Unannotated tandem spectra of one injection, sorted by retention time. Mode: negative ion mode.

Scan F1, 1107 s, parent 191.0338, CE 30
strong (>30%): 102.947 146.937
medium (5-30%): 58.993 103.919 130.017 170.986
weak (<5%): 87.924 111.007

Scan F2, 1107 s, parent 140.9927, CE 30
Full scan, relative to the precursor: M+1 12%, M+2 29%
strong (>30%): 67.394 71.516 91.397

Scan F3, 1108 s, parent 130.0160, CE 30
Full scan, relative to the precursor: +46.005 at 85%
strong (>30%): 54.486 63.346 71.552 74.006 83.190 130.015

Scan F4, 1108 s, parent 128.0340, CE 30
strong (>30%): 128.034
medium (5-30%): 53.058 56.337 56.963 89.634 90.656 123.332

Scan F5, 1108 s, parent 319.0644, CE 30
strong (>30%): 130.015 173.027 174.022 175.019 188.039 214.994 301.053 302.050
medium (5-30%): 74.881 87.929 129.020 131.012 144.031 145.029 159.043 182.988 187.043 189.034 194.986 234.999 243.031 244.026 245.023 253.204 257.046 258.042 259.000 272.062 275.057 276.055 278.989 287.040 288.034 298.992 300.059

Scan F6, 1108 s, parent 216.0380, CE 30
strong (>30%): 171.030 216.038
medium (5-30%): 86.009 143.035 170.034 199.022
weak (<5%): 85.013 87.005 133.009 152.996 197.003

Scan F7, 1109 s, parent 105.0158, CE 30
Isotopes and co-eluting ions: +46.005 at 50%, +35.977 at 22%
strong (>30%): 51.251 68.369 70.732

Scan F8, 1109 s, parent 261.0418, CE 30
strong (>30%): 130.017 131.012
medium (5-30%): 129.020 217.033 218.031 243.031 244.029 261.044
weak (<5%): 216.036

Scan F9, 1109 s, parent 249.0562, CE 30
strong (>30%): 175.019 202.020 203.015
medium (5-30%): 103.000 174.024 184.001 218.031 219.026 221.026 228.990 232.047
weak (<5%): 157.010 217.033 220.030 231.052

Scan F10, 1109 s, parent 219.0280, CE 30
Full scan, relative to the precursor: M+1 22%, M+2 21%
strong (>30%): 173.023 219.027
medium (5-30%): 87.005 144.031 145.029 172.028 174.024

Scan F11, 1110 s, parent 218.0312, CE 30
strong (>30%): 172.028 173.023 218.031
medium (5-30%): 87.005 144.031 145.029
weak (<5%): 86.008 143.035 171.030 200.019

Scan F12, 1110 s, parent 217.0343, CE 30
strong (>30%): 172.027 217.033
medium (5-30%): 86.008 87.005 143.035 144.031 171.030

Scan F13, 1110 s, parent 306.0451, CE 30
strong (>30%): 174.022 175.019 288.034
medium (5-30%): 130.015 131.012 145.029 173.027 243.031 244.026 261.040 262.039 263.035 266.988 287.040 289.033
weak (<5%): 159.045 216.991 218.031 245.027

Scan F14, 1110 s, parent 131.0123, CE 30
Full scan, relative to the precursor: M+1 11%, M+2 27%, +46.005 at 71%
strong (>30%): 72.946 74.744 95.357 121.260

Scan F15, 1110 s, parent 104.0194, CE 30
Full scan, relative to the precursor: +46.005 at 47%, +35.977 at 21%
strong (>30%): 53.939 68.543 71.437 80.665

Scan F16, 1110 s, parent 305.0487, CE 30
strong (>30%): 145.028 173.027 174.024 175.019 287.039 288.034
medium (5-30%): 130.017 131.012 144.032 159.045 181.008 201.013 220.983 234.185 243.031 244.025 244.983 259.039 261.044 262.039 264.990 286.041
weak (<5%): 192.990 258.046

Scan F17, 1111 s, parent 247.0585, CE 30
strong (>30%): 173.027 174.023 201.022 202.018 247.058
medium (5-30%): 87.005 101.021 102.004 103.000 217.034 218.031 219.027 220.030
weak (<5%): 156.012 172.030 176.997 200.022 206.988 226.992

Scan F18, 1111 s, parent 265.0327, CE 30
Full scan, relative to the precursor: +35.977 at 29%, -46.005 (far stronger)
strong (>30%): 131.012 133.016 218.032 219.026
medium (5-30%): 68.994 96.958 102.004 103.000 112.985 130.017 132.019 174.024 175.019 204.991 216.991 220.036 221.030 224.997 232.048 233.042 244.983 247.025
weak (<5%): 87.005 194.986 211.017 246.027

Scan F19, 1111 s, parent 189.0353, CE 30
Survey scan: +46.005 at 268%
strong (>30%): 57.997 58.993 100.952 101.951
medium (5-30%): 63.053 104.020 118.993 125.000 128.995 132.014 143.035 143.863 144.031 144.942 145.941 169.008

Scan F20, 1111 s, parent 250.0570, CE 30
strong (>30%): 175.019 203.015 232.048
medium (5-30%): 103.000 105.016 147.005 157.008 174.022 176.027 204.020 210.999 217.033 218.031 219.026 221.027 231.048 233.042
weak (<5%): 119.031 164.996 189.034 204.941 228.990

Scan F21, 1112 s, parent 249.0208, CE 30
strong (>30%): 174.022 175.019 202.017 203.015
medium (5-30%): 103.000 157.010 184.002 217.033 218.031 219.027 220.030 221.027 231.049 232.047
weak (<5%): 117.015 228.990

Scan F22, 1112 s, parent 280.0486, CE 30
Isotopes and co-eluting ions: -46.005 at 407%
strong (>30%): 130.017 131.012 148.025 149.024 218.031 219.027 233.042
medium (5-30%): 96.958 106.053 145.029 177.017 197.001 217.033 235.043 240.992 260.996

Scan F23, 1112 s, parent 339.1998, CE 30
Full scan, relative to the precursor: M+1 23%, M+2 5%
strong (>30%): 339.203
weak (<5%): 137.077 214.994 254.987 278.989 282.163 298.992 318.983

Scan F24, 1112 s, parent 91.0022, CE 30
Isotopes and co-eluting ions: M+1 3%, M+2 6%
strong (>30%): 50.504 56.597 63.113 71.641 73.427 88.246

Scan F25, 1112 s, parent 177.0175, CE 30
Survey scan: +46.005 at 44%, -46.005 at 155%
strong (>30%): 92.994 113.001 130.995 132.012 177.018
medium (5-30%): 62.987 71.887 75.024 102.004 103.020 129.998 133.029 141.867 144.031 145.029 146.961 147.963 156.991

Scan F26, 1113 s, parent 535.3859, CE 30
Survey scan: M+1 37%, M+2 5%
strong (>30%): 489.381
medium (5-30%): 141.911 191.022 240.783 247.738 457.752

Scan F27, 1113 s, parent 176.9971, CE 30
strong (>30%): 92.995 113.001 130.995 132.012
medium (5-30%): 62.987 75.025 103.020 130.017 133.029 141.867 144.031 145.029 146.961 147.963 148.955 156.991
weak (<5%): 77.080

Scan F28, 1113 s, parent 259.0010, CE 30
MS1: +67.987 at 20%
strong (>30%): 129.020 130.017 174.997
medium (5-30%): 128.023 131.012 146.937 154.992 195.004 216.039 217.036 231.052 232.048 238.996 242.035
weak (<5%): 215.042 241.038

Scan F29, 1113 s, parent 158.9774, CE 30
strong (>30%): 130.017 131.012
medium (5-30%): 114.987

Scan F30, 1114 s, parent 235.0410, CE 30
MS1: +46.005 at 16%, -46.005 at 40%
strong (>30%): 103.000 188.040 189.036 217.033 218.031
medium (5-30%): 89.003 102.004 104.020 105.016 131.012 145.029 151.000 158.011 159.006 170.986 174.023 194.986 214.994 235.045
weak (<5%): 130.017 166.992 173.027 175.019 216.039

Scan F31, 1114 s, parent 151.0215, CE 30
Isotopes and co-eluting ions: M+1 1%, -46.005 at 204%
strong (>30%): 105.016 131.012
medium (5-30%): 104.020 130.015
weak (<5%): 151.019

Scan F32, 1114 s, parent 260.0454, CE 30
strong (>30%): 129.020 130.015
medium (5-30%): 128.024 131.012 216.039 217.033 218.031 242.035 243.031 260.047

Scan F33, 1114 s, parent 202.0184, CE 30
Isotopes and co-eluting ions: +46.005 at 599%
strong (>30%): 157.015
medium (5-30%): 129.020 156.019

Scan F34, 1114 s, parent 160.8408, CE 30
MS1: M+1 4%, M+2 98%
strong (>30%): 160.840
medium (5-30%): 86.009 87.005 104.020 105.016 116.927 131.983 132.980 146.959
weak (<5%): 57.033 88.008 99.043 101.023 118.965 120.989 130.017 131.012 142.925 158.936

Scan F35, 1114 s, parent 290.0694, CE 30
strong (>30%): 130.017 131.012 144.031 145.028
medium (5-30%): 129.020 143.035 158.047 159.044 186.997 207.005 244.030 245.067 246.063 247.058 258.042 272.058 290.070
weak (<5%): 228.990

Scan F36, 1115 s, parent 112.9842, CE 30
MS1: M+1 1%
strong (>30%): 68.994
medium (5-30%): 112.985

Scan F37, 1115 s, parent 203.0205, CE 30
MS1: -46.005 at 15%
strong (>30%): 157.015 158.011
medium (5-30%): 129.020 130.015

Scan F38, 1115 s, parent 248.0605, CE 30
strong (>30%): 174.024 175.019 202.019 203.014
medium (5-30%): 103.000 173.027 184.001 201.021 218.031 219.026 220.029 221.026 231.051
weak (<5%): 156.013 217.035

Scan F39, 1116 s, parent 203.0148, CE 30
strong (>30%): 157.015 158.011
medium (5-30%): 129.020 130.015

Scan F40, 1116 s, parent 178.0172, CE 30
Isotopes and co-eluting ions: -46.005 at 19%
strong (>30%): 92.995 132.012 133.007
medium (5-30%): 75.025 102.004 103.000 113.001 130.995 134.875 141.867 145.029 150.952 158.049 178.018
weak (<5%): 72.948 158.988

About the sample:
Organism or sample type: Homo sapiens
Acquired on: Agilent 6545 QTOF
Preparation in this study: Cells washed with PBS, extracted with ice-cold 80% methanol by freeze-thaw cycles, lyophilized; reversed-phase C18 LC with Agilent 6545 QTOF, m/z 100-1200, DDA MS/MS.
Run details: genotype: control (empty vector); strain: MDA-MB-231; extract: 80% methanol; material: breast cancer cells; chromatography: Reversed phase; Agilent InfityLab Poroshell 120 SB-C18 (100 x 2.1mm, 2.7um)
Title: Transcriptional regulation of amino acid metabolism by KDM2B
